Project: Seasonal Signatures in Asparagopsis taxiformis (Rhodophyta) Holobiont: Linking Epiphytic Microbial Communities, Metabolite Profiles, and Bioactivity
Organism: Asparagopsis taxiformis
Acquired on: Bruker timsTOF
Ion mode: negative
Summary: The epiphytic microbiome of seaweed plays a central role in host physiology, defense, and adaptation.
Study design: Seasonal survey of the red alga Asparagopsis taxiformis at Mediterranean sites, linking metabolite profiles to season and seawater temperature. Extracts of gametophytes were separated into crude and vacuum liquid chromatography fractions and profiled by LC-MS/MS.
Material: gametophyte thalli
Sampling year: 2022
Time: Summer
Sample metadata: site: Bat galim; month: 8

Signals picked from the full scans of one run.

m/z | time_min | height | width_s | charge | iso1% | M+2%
710.9449 | 8.46 | 1.2e3 | 8 | - | - | -
744.9216 | 8.48 | 2.7e3 | 28 | - | - | -
166.8976 | 8.48 | 2.3e3 | 110 | - | - | -
690.9948 | 8.48 | 1.9e3 | 29 | - | - | -
848.9021 | 8.48 | 1.8e3 | 18 | - | - | -
812.9248 | 8.48 | 1.5e3 | 14 | - | - | -
802.8661 | 8.48 | 1.3e3 | 14 | - | - | -
722.9174 | 8.48 | 1.2e3 | 10 | - | - | -
682.9807 | 8.48 | 1.2e3 | 15 | - | - | -
810.9254 | 8.50 | 2.6e3 | 35 | - | - | -
754.9080 | 8.50 | 2.2e3 | 23 | - | - | -
804.8662 | 8.50 | 2.2e3 | 37 | - | - | -
806.8621 | 8.50 | 1.8e3 | 31 | - | - | -
844.8502 | 8.50 | 1.6e3 | 13 | - | - | -
680.9824 | 8.50 | 1.5e3 | 17 | - | - | -
808.8645 | 8.50 | 1.2e3 | 9 | - | - | -
802.8938 | 8.52 | 2.6e3 | 15 | - | - | -
766.9191 | 8.52 | 1.6e3 | 20 | - | - | -
766.8875 | 8.52 | 1.5e3 | 28 | - | - | -
848.8137 | 8.52 | 1.4e3 | 23 | - | - | -
814.8373 | 8.52 | 1.3e3 | 17 | - | - | -
301.1598 | 8.54 | 2.8e3 | 6 | - | - | -
208.9083 | 8.54 | 2.4e3 | 97 | - | - | -
768.8859 | 8.54 | 2.2e3 | 35 | - | - | -
718.9339 | 8.54 | 2.0e3 | 23 | - | - | -
690.9554 | 8.54 | 1.9e3 | 25 | - | - | -
716.9360 | 8.54 | 1.7e3 | 10 | - | - | -
667.0168 | 8.54 | 1.6e3 | 17 | - | - | -
645.0052 | 8.54 | 1.5e3 | 17 | - | - | -
760.9690 | 8.54 | 1.1e3 | 17 | - | - | -
301.2179 | 8.56 | 1.8e3 | 10 | - | - | -
866.8458 | 8.56 | 1.6e3 | 14 | - | - | -
733.0027 | 8.56 | 1.6e3 | 17 | - | - | -
894.8038 | 8.56 | 1.3e3 | 17 | - | - | -
722.9303 | 8.56 | 1.3e3 | 19 | - | - | -
652.9811 | 8.56 | 1.1e3 | 6 | - | - | -
534.8162 | 8.58 | 2.7e3 | 5 | - | - | -
576.7862 | 8.58 | 2.1e3 | 5 | - | - | -
860.8285 | 8.58 | 1.9e3 | 49 | - | - | -
218.8311 | 8.58 | 1.9e3 | 149 | - | - | -
724.9331 | 8.58 | 1.8e3 | 33 | - | - | -
186.8608 | 8.58 | 1.8e3 | 56 | - | - | -
726.9320 | 8.58 | 1.7e3 | 31 | - | - | -
820.8932 | 8.58 | 1.6e3 | 16 | - | - | -
489.2685 | 8.58 | 1.6e3 | 54 | - | - | -
669.0125 | 8.58 | 1.6e3 | 15 | - | - | -
700.9722 | 8.58 | 1.5e3 | 26 | - | - | -
768.9663 | 8.58 | 1.5e3 | 15 | - | - | -
850.8127 | 8.58 | 1.4e3 | 17 | - | - | -
790.9295 | 8.58 | 1.2e3 | 13 | - | - | -
734.9461 | 8.60 | 2.3e3 | 50 | - | - | -
103.0038 | 8.60 | 1.7e3 | 54 | - | - | -
752.9498 | 8.60 | 1.6e3 | 19 | - | - | -
808.9158 | 8.60 | 1.3e3 | 10 | - | - | -
750.9292 | 8.60 | 1.3e3 | 10 | - | - | -
850.8526 | 8.62 | 2.9e3 | 22 | - | - | -
688.9569 | 8.62 | 2.6e3 | 27 | - | - | -
854.8467 | 8.62 | 2.0e3 | 14 | - | - | -
746.9171 | 8.62 | 1.8e3 | 28 | - | - | -
692.9954 | 8.62 | 1.7e3 | 15 | - | - | -
686.9574 | 8.62 | 1.6e3 | 22 | - | - | -
684.9224 | 8.62 | 1.5e3 | 8 | - | - | -
830.8660 | 8.62 | 1.3e3 | 17 | - | - | -
852.8505 | 8.64 | 3.4e3 | 18 | - | - | -
136.8776 | 8.64 | 2.0e3 | 107 | - | - | -
812.8377 | 8.64 | 1.5e3 | 42 | - | - | -
854.8563 | 8.64 | 1.4e3 | 12 | - | - | -
898.7992 | 8.64 | 1.4e3 | 9 | - | - | -
774.9208 | 8.64 | 1.3e3 | 26 | - | - | -
216.8330 | 8.66 | 3.3e3 | 184 | - | - | -
814.8747 | 8.66 | 2.9e3 | 41 | - | - | -
736.9441 | 8.66 | 2.7e3 | 27 | - | - | -
732.9140 | 8.66 | 2.0e3 | 14 | - | - | -
327.2906 | 8.66 | 2.0e3 | 4 | - | - | -
896.8020 | 8.66 | 1.9e3 | 28 | - | - | -
828.8731 | 8.66 | 1.9e3 | 9 | - | - | -
698.9680 | 8.66 | 1.7e3 | 24 | - | - | -
868.8803 | 8.66 | 1.5e3 | 12 | - | - | -
792.9212 | 8.66 | 1.5e3 | 25 | - | - | -
826.8722 | 8.66 | 1.5e3 | 23 | - | - | -
876.8993 | 8.66 | 1.2e3 | 4 | - | - | -
160.9218 | 8.66 | 1.0e3 | 9 | - | - | -
664.9887 | 8.68 | 3.2e3 | 16 | - | - | -
780.8964 | 8.68 | 2.9e3 | 26 | - | - | -
818.8725 | 8.68 | 1.9e3 | 43 | - | - | -
631.0096 | 8.68 | 1.8e3 | 13 | - | - | -
732.9072 | 8.68 | 1.7e3 | 22 | - | - | -
593.0344 | 8.68 | 1.6e3 | 6 | - | - | -
816.8719 | 8.69 | 3.5e3 | 28 | - | - | -
666.9872 | 8.69 | 2.4e3 | 19 | - | - | -
912.8307 | 8.69 | 2.0e3 | 19 | - | - | -
662.9892 | 8.69 | 1.9e3 | 16 | - | - | -
772.9197 | 8.69 | 1.9e3 | 28 | - | - | -
675.0105 | 8.69 | 1.9e3 | 7 | - | - | -
734.9090 | 8.69 | 1.9e3 | 24 | - | - | -
786.8760 | 8.69 | 1.8e3 | 32 | - | - | -
702.9714 | 8.69 | 1.7e3 | 18 | - | - | -
860.8806 | 8.69 | 1.6e3 | 33 | - | - | -
798.8868 | 8.69 | 1.5e3 | 21 | - | - | -
748.9798 | 8.69 | 1.4e3 | 7 | - | - | -
116.9725 | 8.69 | 1.4e3 | 9 | - | - | -
670.9252 | 8.69 | 1.4e3 | 12 | - | - | -
902.8430 | 8.69 | 1.4e3 | 12 | - | - | -
730.9099 | 8.69 | 1.3e3 | 13 | - | - | -
796.8981 | 8.69 | 1.2e3 | 5 | - | - | -
840.9122 | 8.69 | 1.2e3 | 9 | - | - | -
900.8444 | 8.69 | 1.2e3 | 12 | - | - | -
914.8270 | 8.69 | 1.1e3 | 13 | - | - | -
627.0139 | 8.71 | 2.2e3 | 11 | - | - | -
824.8500 | 8.71 | 1.9e3 | 34 | - | - | -
866.8798 | 8.71 | 1.8e3 | 14 | - | - | -
782.9439 | 8.71 | 1.8e3 | 9 | - | - | -
826.8513 | 8.71 | 1.6e3 | 16 | - | - | -
715.0032 | 8.71 | 1.5e3 | 11 | - | - | -
682.9224 | 8.71 | 1.1e3 | 7 | - | - | -
706.9431 | 8.74 | 2.4e3 | 45 | - | - | -
874.8577 | 8.74 | 2.3e3 | 28 | - | - | -
778.8961 | 8.74 | 2.2e3 | 24 | - | - | -
740.9859 | 8.74 | 2.2e3 | 26 | - | - | -
782.8967 | 8.74 | 2.1e3 | 20 | - | - | -
788.8705 | 8.74 | 2.1e3 | 54 | - | - | -
750.9718 | 8.74 | 1.6e3 | 14 | - | - | -
365.2192 | 8.74 | 1.6e3 | 13 | - | - | -
892.8375 | 8.74 | 1.4e3 | 15 | - | - | -
740.9525 | 8.74 | 1.3e3 | 22 | - | - | -
808.8952 | 8.74 | 1.3e3 | 18 | - | - | -
706.9034 | 8.74 | 1.2e3 | 7 | - | - | -
676.9607 | 8.74 | 1.1e3 | 12 | - | - | -
629.0119 | 8.76 | 3.3e3 | 20 | - | - | -
670.9652 | 8.76 | 2.8e3 | 28 | - | - | -
742.9840 | 8.76 | 2.2e3 | 26 | - | - | -
712.9372 | 8.76 | 1.8e3 | 25 | - | - | -
744.9769 | 8.76 | 1.4e3 | 24 | - | - | -
710.9376 | 8.78 | 3.5e3 | 15 | - | - | -
712.9753 | 8.78 | 2.5e3 | 19 | - | - | -
876.8556 | 8.78 | 2.3e3 | 39 | - | - | -
870.7950 | 8.78 | 1.9e3 | 12 | - | - | -
368.3166 | 8.78 | 1.8e3 | 7 | - | - | -
826.8856 | 8.78 | 1.8e3 | 26 | - | - | -
751.0150 | 8.78 | 1.6e3 | 8 | - | - | -
414.3224 | 8.78 | 1.6e3 | 8 | - | - | -
716.9238 | 8.78 | 1.4e3 | 28 | - | - | -
674.9610 | 8.80 | 3.3e3 | 17 | - | - | -
710.9730 | 8.80 | 2.6e3 | 14 | - | - | -
832.8219 | 8.80 | 2.3e3 | 13 | - | - | -
796.8673 | 8.80 | 2.2e3 | 14 | - | - | -
705.0087 | 8.80 | 2.0e3 | 36 | - | - | -
862.8556 | 8.80 | 1.8e3 | 13 | - | - | -
676.9982 | 8.80 | 1.7e3 | 24 | - | - | -
707.0102 | 8.80 | 1.5e3 | 16 | - | - | -
668.9273 | 8.80 | 1.5e3 | 6 | - | - | -
958.8186 | 8.80 | 1.4e3 | 8 | - | - | -
830.8223 | 8.80 | 1.4e3 | 8 | - | - | -
814.8406 | 8.80 | 1.3e3 | 17 | - | - | -
832.8320 | 8.83 | 2.2e3 | 18 | - | - | -
834.8193 | 8.83 | 2.1e3 | 16 | - | - | -
922.8450 | 8.83 | 2.0e3 | 42 | - | - | -
858.8260 | 8.83 | 1.7e3 | 36 | - | - | -
765.0212 | 8.83 | 1.5e3 | 18 | - | - | -
868.8081 | 8.83 | 1.4e3 | 35 | - | - | -
721.0056 | 8.83 | 1.4e3 | 11 | - | - | -
918.7804 | 8.85 | 2.3e3 | 23 | - | - | -
719.0095 | 8.85 | 2.1e3 | 20 | - | - | -
626.9984 | 8.85 | 2.0e3 | 19 | - | - | -
870.8374 | 8.85 | 1.9e3 | 18 | - | - | -
826.8757 | 8.85 | 1.8e3 | 9 | - | - | -
784.9343 | 8.85 | 1.8e3 | 22 | - | - | -
822.8534 | 8.85 | 1.2e3 | 20 | - | - | -
788.9318 | 8.85 | 1.1e3 | 17 | - | - | -
916.7822 | 8.87 | 3.5e3 | 14 | - | - | -
752.9858 | 8.87 | 3.0e3 | 20 | - | - | -
764.9557 | 8.87 | 2.5e3 | 23 | - | - | -
786.9339 | 8.87 | 1.9e3 | 36 | - | - | -
763.0143 | 8.87 | 1.9e3 | 16 | - | - | -
716.9720 | 8.87 | 1.7e3 | 21 | - | - | -
194.8925 | 8.87 | 1.4e3 | 44 | - | - | -
924.8111 | 8.87 | 1.3e3 | 9 | - | - | -
777.0314 | 8.87 | 1.3e3 | 6 | - | - | -
721.9524 | 8.87 | 1.2e3 | 9 | - | - | -
820.9053 | 8.87 | 1.1e3 | 16 | - | - | -
754.9841 | 8.90 | 3.4e3 | 15 | - | - | -
429.2474 | 8.90 | 3.3e3 | 72 | 1 | 34 | -
717.0111 | 8.90 | 3.0e3 | 19 | - | - | -
746.9379 | 8.90 | 2.5e3 | 31 | - | - | -
798.8729 | 8.90 | 2.2e3 | 15 | - | - | -
798.9325 | 8.90 | 2.2e3 | 21 | - | - | -
914.7836 | 8.90 | 2.1e3 | 16 | - | - | -
792.8871 | 8.90 | 1.9e3 | 40 | - | - | -
854.9524 | 8.90 | 1.8e3 | 15 | - | - | -
842.9305 | 8.90 | 1.6e3 | 7 | - | - | -
355.0565 | 8.90 | 1.6e3 | 19 | - | - | -
756.9771 | 8.90 | 1.6e3 | 18 | - | - | -
244.8278 | 8.90 | 1.5e3 | 78 | - | - | -
628.9949 | 8.90 | 1.3e3 | 7 | - | - | -
762.9591 | 8.92 | 3.1e3 | 15 | - | - | -
804.9116 | 8.92 | 2.4e3 | 9 | - | - | -
744.9353 | 8.92 | 2.0e3 | 24 | - | - | -
725.2134 | 8.92 | 1.5e3 | 18 | - | - | -
846.8628 | 8.92 | 1.5e3 | 15 | - | - | -
752.9532 | 8.92 | 1.4e3 | 18 | - | - | -
802.9102 | 8.94 | 3.5e3 | 9 | - | - | -
830.9057 | 8.94 | 3.2e3 | 31 | - | - | -
238.7537 | 8.94 | 1.9e3 | 108 | - | - | -
569.0357 | 8.94 | 1.7e3 | 9 | - | - | -
964.7704 | 8.94 | 1.7e3 | 9 | - | - | -
760.9231 | 8.94 | 1.6e3 | 11 | - | - | -
800.9327 | 8.94 | 1.6e3 | 14 | - | - | -
836.8931 | 8.94 | 1.3e3 | 10 | - | - | -
742.9116 | 8.94 | 1.3e3 | 7 | - | - | -
832.9046 | 8.97 | 2.1e3 | 33 | - | - | -
812.9393 | 8.97 | 2.1e3 | 21 | - | - | -
840.9348 | 8.97 | 2.0e3 | 26 | - | - | -
762.9228 | 8.97 | 1.9e3 | 27 | - | - | -
808.9529 | 8.97 | 1.9e3 | 28 | - | - | -
345.0725 | 8.97 | 1.8e3 | 6 | - | - | -
254.2492 | 8.97 | 1.4e3 | 12 | - | - | -
489.1900 | 8.97 | 1.3e3 | 9 | - | - | -
719.9554 | 8.97 | 1.2e3 | 10 | - | - | -
295.2258 | 8.99 | 3.2e3 | 6 | - | - | -
752.8935 | 8.99 | 2.8e3 | 40 | - | - | -
710.9519 | 8.99 | 2.6e3 | 20 | - | - | -
760.9613 | 8.99 | 2.4e3 | 16 | - | - | -
561.4381 | 8.99 | 2.1e3 | 7 | - | - | -
962.7723 | 8.99 | 1.9e3 | 9 | - | - | -
824.9050 | 8.99 | 1.7e3 | 25 | - | - | -
774.9860 | 8.99 | 1.7e3 | 17 | - | - | -
870.9459 | 8.99 | 1.6e3 | 20 | - | - | -
468.2346 | 8.99 | 1.5e3 | 24 | - | - | -
780.9742 | 8.99 | 1.4e3 | 12 | - | - | -
714.9229 | 8.99 | 1.3e3 | 15 | - | - | -
822.9098 | 8.99 | 1.3e3 | 20 | - | - | -
838.8790 | 9.02 | 2.9e3 | 32 | - | - | -
722.9576 | 9.02 | 2.7e3 | 22 | - | - | -
840.8804 | 9.02 | 2.3e3 | 28 | - | - | -
790.8853 | 9.02 | 2.2e3 | 32 | - | - | -
750.8953 | 9.02 | 1.8e3 | 41 | - | - | -
672.9814 | 9.02 | 1.7e3 | 17 | - | - | -
870.8566 | 9.02 | 1.3e3 | 9 | - | - | -
870.8887 | 9.02 | 1.3e3 | 17 | - | - | -
662.3282 | 9.02 | 1.2e3 | 7 | - | - | -
810.9134 | 9.04 | 2.1e3 | 23 | - | - | -
760.9322 | 9.04 | 1.9e3 | 17 | - | - | -
739.2280 | 9.04 | 1.7e3 | 10 | - | - | -
794.8463 | 9.04 | 1.7e3 | 16 | - | - | -
868.8565 | 9.04 | 1.6e3 | 16 | - | - | -
715.0392 | 9.04 | 1.6e3 | 23 | - | - | -
806.8839 | 9.04 | 1.5e3 | 17 | - | - | -
733.0011 | 9.04 | 1.5e3 | 15 | - | - | -
688.9973 | 9.04 | 1.4e3 | 17 | - | - | -
491.3016 | 9.07 | 2.4e3 | 9 | - | - | -
796.8437 | 9.07 | 2.3e3 | 20 | - | - | -
674.9839 | 9.07 | 2.1e3 | 13 | - | - | -
860.9112 | 9.07 | 1.7e3 | 41 | - | - | -
733.0072 | 9.07 | 1.6e3 | 21 | - | - | -
812.8527 | 9.07 | 1.6e3 | 24 | - | - | -
856.8648 | 9.07 | 1.5e3 | 21 | - | - | -
545.0730 | 9.07 | 1.3e3 | 6 | - | - | -
868.8925 | 9.07 | 1.2e3 | 12 | - | - | -
735.0026 | 9.07 | 1.1e3 | 9 | - | - | -
844.8883 | 9.10 | 3.3e3 | 19 | - | - | -
858.9018 | 9.10 | 2.9e3 | 25 | - | - | -
812.9113 | 9.10 | 2.8e3 | 15 | - | - | -
866.8649 | 9.10 | 2.3e3 | 34 | - | - | -
726.9282 | 9.10 | 2.2e3 | 19 | - | - | -
846.8846 | 9.10 | 2.2e3 | 30 | - | - | -
832.8225 | 9.10 | 2.2e3 | 13 | - | - | -
770.9188 | 9.10 | 2.1e3 | 21 | - | - | -
826.8593 | 9.10 | 1.9e3 | 30 | - | - | -
411.1697 | 9.10 | 1.8e3 | 25 | - | - | -
724.9711 | 9.10 | 1.7e3 | 25 | - | - | -
792.9682 | 9.10 | 1.6e3 | 14 | - | - | -
840.8541 | 9.10 | 1.5e3 | 17 | - | - | -
832.9148 | 9.10 | 1.3e3 | 12 | - | - | -
475.2527 | 9.10 | 1.2e3 | 10 | - | - | -
815.5896 | 9.10 | 1.2e3 | 27 | - | - | -
790.9704 | 9.10 | 1.2e3 | 10 | - | - | -
236.1053 | 9.10 | 1.2e3 | 17 | - | - | -
246.9267 | 9.12 | 3.4e3 | 10 | - | - | -
776.9569 | 9.12 | 2.3e3 | 26 | - | - | -
874.8947 | 9.12 | 2.2e3 | 30 | - | - | -
876.8980 | 9.12 | 1.6e3 | 13 | - | - | -
874.9239 | 9.12 | 1.5e3 | 12 | - | - | -
854.8653 | 9.12 | 1.3e3 | 17 | - | - | -
172.9582 | 9.12 | 1.3e3 | 39 | - | - | -
902.8511 | 9.15 | 2.5e3 | 13 | - | - | -
864.8625 | 9.15 | 2.1e3 | 38 | - | - | -
303.2330 | 9.15 | 1.9e3 | 7 | - | - | -
607.4861 | 9.15 | 1.8e3 | 39 | - | - | -
908.8175 | 9.15 | 1.4e3 | 24 | - | - | -
862.8556 | 9.15 | 1.3e3 | 12 | - | - | -
888.8387 | 9.18 | 3.3e3 | 24 | - | - | -
728.9250 | 9.18 | 3.0e3 | 20 | - | - | -
874.8414 | 9.18 | 2.9e3 | 18 | - | - | -
690.9503 | 9.18 | 2.9e3 | 20 | - | - | -
882.8032 | 9.18 | 2.9e3 | 8 | - | - | -
826.9398 | 9.18 | 2.7e3 | 34 | - | - | -
906.8493 | 9.18 | 2.4e3 | 21 | - | - | -
838.9569 | 9.18 | 2.4e3 | 16 | - | - | -
904.8483 | 9.18 | 2.4e3 | 21 | - | - | -
858.8664 | 9.18 | 2.3e3 | 23 | - | - | -
886.8729 | 9.18 | 2.3e3 | 17 | - | - | -
841.9316 | 9.18 | 1.7e3 | 9 | - | - | -
908.8344 | 9.18 | 1.5e3 | 12 | - | - | -
872.8407 | 9.21 | 2.3e3 | 45 | - | - | -
611.5432 | 9.21 | 2.0e3 | 7 | - | - | -
214.8352 | 9.21 | 1.8e3 | 176 | - | - | -
872.8128 | 9.21 | 1.8e3 | 17 | - | - | -
920.8379 | 9.21 | 1.8e3 | 18 | - | - | -
846.9166 | 9.21 | 1.7e3 | 12 | - | - | -
748.9574 | 9.21 | 1.3e3 | 19 | - | - | -
788.8808 | 9.21 | 1.3e3 | 16 | - | - | -
692.9490 | 9.23 | 2.7e3 | 24 | - | - | -
483.0896 | 9.23 | 2.2e3 | 11 | - | - | -
882.8976 | 9.23 | 1.9e3 | 11 | - | - | -
750.9600 | 9.23 | 1.8e3 | 38 | - | - | -
738.9561 | 9.23 | 1.7e3 | 17 | - | - | -
116.9725 | 9.23 | 1.5e3 | 20 | - | - | -
892.8654 | 9.23 | 1.4e3 | 11 | - | - | -
103.0038 | 9.23 | 1.4e3 | 14 | - | - | -
884.8849 | 9.23 | 1.3e3 | 15 | - | - | -
796.9200 | 9.26 | 3.1e3 | 16 | - | - | -
740.6411 | 9.26 | 2.4e3 | 86 | - | - | -
870.8182 | 9.26 | 2.1e3 | 28 | - | - | -
776.8708 | 9.26 | 2.0e3 | 21 | - | - | -
876.7979 | 9.26 | 1.9e3 | 14 | - | - | -
678.2768 | 9.26 | 1.8e3 | 29 | - | - | -
924.8498 | 9.26 | 1.5e3 | 17 | - | - | -
914.7670 | 9.26 | 1.5e3 | 18 | - | - | -
752.9660 | 9.26 | 1.5e3 | 16 | - | - | -
555.2101 | 9.26 | 1.5e3 | 7 | - | - | -
890.8696 | 9.29 | 3.3e3 | 11 | - | - | -
936.8233 | 9.29 | 2.7e3 | 11 | - | - | -
926.8444 | 9.29 | 2.0e3 | 11 | - | - | -
816.8247 | 9.29 | 1.9e3 | 18 | - | - | -
603.1869 | 9.29 | 1.7e3 | 11 | - | - | -
727.6281 | 9.29 | 1.4e3 | 32 | - | - | -
912.7972 | 9.33 | 3.1e3 | 17 | - | - | -
862.8156 | 9.33 | 3.1e3 | 26 | - | - | -
682.3319 | 9.33 | 3.0e3 | 52 | - | - | -
866.8080 | 9.33 | 2.9e3 | 19 | - | - | -
847.8803 | 9.33 | 2.9e3 | 12 | - | - | -
391.0215 | 9.33 | 2.5e3 | 28 | - | - | -
794.9192 | 9.33 | 2.4e3 | 19 | - | - | -
345.0162 | 9.33 | 2.2e3 | 28 | - | - | -
832.8878 | 9.33 | 2.1e3 | 32 | - | - | -
880.8802 | 9.33 | 1.7e3 | 19 | - | - | -
305.0038 | 9.36 | 2.8e3 | 26 | - | - | -
882.8191 | 9.36 | 2.6e3 | 32 | - | - | -
332.2968 | 9.36 | 2.5e3 | 29 | - | - | -
334.7260 | 9.36 | 2.4e3 | 110 | - | - | -
718.9329 | 9.36 | 2.4e3 | 19 | - | - | -
456.2712 | 9.36 | 2.2e3 | 29 | - | - | -
415.1620 | 9.36 | 2.1e3 | 21 | - | - | -
878.8768 | 9.36 | 2.0e3 | 33 | - | - | -
595.0665 | 9.36 | 1.7e3 | 9 | - | - | -
755.0003 | 9.36 | 1.6e3 | 7 | - | - | -
918.8001 | 9.36 | 1.5e3 | 16 | - | - | -
924.7934 | 9.36 | 1.5e3 | 16 | - | - | -
716.9345 | 9.36 | 1.4e3 | 9 | - | - | -
719.0284 | 9.36 | 1.4e3 | 11 | - | - | -
765.0315 | 9.36 | 1.3e3 | 11 | - | - | -
884.8521 | 9.39 | 3.0e3 | 14 | - | - | -
896.8759 | 9.39 | 2.7e3 | 17 | - | - | -
256.8459 | 9.39 | 2.4e3 | 152 | - | - | -
894.8762 | 9.39 | 2.4e3 | 16 | - | - | -
852.8686 | 9.39 | 1.9e3 | 16 | - | - | -
908.8955 | 9.39 | 1.8e3 | 9 | - | - | -
536.2951 | 9.39 | 1.8e3 | 17 | - | - | -
910.8941 | 9.39 | 1.6e3 | 9 | - | - | -
597.0613 | 9.39 | 1.6e3 | 12 | - | - | -
810.9738 | 9.39 | 1.5e3 | 7 | - | - | -
920.7965 | 9.39 | 1.4e3 | 12 | - | - | -
764.9770 | 9.39 | 1.3e3 | 12 | - | - | -
726.9906 | 9.41 | 1.9e3 | 14 | - | - | -
639.0164 | 9.41 | 1.7e3 | 8 | - | - | -
752.9095 | 9.41 | 1.7e3 | 17 | - | - | -
669.3201 | 9.41 | 1.4e3 | 30 | - | - | -
756.9092 | 9.41 | 1.3e3 | 8 | - | - | -
722.9752 | 9.41 | 1.3e3 | 16 | - | - | -
972.8359 | 9.44 | 3.0e3 | 10 | - | - | -
954.8433 | 9.44 | 2.7e3 | 14 | - | - | -
735.0207 | 9.44 | 2.6e3 | 12 | - | - | -
796.9435 | 9.44 | 2.6e3 | 23 | - | - | -
641.0135 | 9.44 | 2.4e3 | 10 | - | - | -
332.7280 | 9.44 | 2.3e3 | 111 | - | - | -
952.8464 | 9.44 | 2.3e3 | 12 | - | - | -
982.8659 | 9.44 | 2.1e3 | 12 | - | - | -
974.8331 | 9.44 | 2.0e3 | 8 | - | - | -
956.8379 | 9.44 | 1.6e3 | 8 | - | - | -
658.9912 | 9.44 | 1.6e3 | 14 | - | - | -
447.2381 | 9.44 | 1.4e3 | 32 | - | - | -
762.9744 | 9.44 | 1.3e3 | 12 | - | - | -
777.0019 | 9.47 | 3.4e3 | 8 | - | - | -
429.1780 | 9.47 | 2.0e3 | 18 | - | - | -
656.9907 | 9.47 | 1.9e3 | 16 | - | - | -
812.9785 | 9.47 | 1.9e3 | 8 | - | - | -
724.9835 | 9.47 | 1.9e3 | 8 | - | - | -
852.8252 | 9.50 | 3.1e3 | 14 | - | - | -
854.8229 | 9.50 | 3.0e3 | 16 | - | - | -
898.8289 | 9.50 | 2.5e3 | 16 | - | - | -
